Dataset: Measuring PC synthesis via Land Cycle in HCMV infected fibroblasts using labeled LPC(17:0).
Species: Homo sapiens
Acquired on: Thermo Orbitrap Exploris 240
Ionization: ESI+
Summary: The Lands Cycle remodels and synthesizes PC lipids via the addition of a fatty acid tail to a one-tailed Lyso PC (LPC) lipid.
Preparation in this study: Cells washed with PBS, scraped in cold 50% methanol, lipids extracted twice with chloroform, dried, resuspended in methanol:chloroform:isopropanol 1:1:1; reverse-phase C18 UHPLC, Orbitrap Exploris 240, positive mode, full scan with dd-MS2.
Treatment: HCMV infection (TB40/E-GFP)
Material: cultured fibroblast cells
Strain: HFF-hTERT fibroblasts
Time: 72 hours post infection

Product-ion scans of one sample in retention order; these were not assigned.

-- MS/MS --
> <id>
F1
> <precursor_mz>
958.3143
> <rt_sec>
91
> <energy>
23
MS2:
228.967: 33
432.695: 46
448.480: 22
490.652: 22
546.610: 30
548.611: 100
550.608: 54
606.570: 33
608.565: 60
664.527: 63
666.525: 86
668.522: 51
782.439: 51
784.433: 25

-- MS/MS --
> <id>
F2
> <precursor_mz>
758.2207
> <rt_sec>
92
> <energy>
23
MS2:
149.045: 13
221.084: 25
225.043: 7
228.966: 12
239.095: 17
281.051: 38
295.103: 7
299.062: 100
341.020: 10
355.070: 41
359.028: 32
415.036: 48
429.089: 58
503.107: 67

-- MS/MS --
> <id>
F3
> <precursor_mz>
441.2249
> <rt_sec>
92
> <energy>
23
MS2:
92.080: 2
228.964: 7
399.950: 2
441.224: 100

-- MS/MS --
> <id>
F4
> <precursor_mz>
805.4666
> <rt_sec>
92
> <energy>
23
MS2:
228.965: 34
254.824: 25
370.743: 31
372.738: 48
428.700: 32
430.697: 55
455.719: 52
457.715: 31
486.659: 60
488.655: 100
513.676: 32
515.674: 41
546.615: 43
604.571: 36

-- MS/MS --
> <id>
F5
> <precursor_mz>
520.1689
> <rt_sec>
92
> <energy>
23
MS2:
133.086: 1
228.961: 1
255.011: 1
379.049: 1
395.319: 1
503.304: 3
520.169: 100

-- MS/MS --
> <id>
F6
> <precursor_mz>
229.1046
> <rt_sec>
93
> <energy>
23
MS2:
65.993: 1
87.090: 1
115.928: 1
229.104: 100

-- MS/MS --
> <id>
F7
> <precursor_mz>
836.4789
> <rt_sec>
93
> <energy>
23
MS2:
103.141: 15
202.077: 100
203.081: 18
228.965: 28
256.821: 29
401.755: 19
432.692: 22
457.714: 22
459.712: 33
490.651: 25
515.673: 23
517.670: 31
575.630: 31
612.126: 17

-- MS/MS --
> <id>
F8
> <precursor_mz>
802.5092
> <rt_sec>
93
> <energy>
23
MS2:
92.051: 61
180.135: 45
228.960: 100
228.973: 73
460.819: 47
536.359: 53
617.822: 55
765.970: 61

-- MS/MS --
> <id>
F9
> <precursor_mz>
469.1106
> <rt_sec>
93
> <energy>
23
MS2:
111.888: 1
228.970: 2
350.210: 2
469.110: 100

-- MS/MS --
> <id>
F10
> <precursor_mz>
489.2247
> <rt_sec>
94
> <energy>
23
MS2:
52.990: 2
59.086: 2
71.050: 2
150.930: 2
159.952: 2
228.970: 4
254.823: 5
256.821: 3
367.268: 2
415.027: 2
418.995: 2
429.327: 2
447.487: 2
489.224: 100

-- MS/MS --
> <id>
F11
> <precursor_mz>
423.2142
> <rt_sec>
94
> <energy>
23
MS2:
52.037: 2
106.062: 3
125.910: 2
138.921: 2
196.215: 2
318.373: 2
321.723: 2
336.406: 2
423.214: 100

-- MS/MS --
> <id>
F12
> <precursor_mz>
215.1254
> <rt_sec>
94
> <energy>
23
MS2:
54.926: 1
146.126: 1
183.917: 1
189.979: 1
203.085: 1
215.125: 100
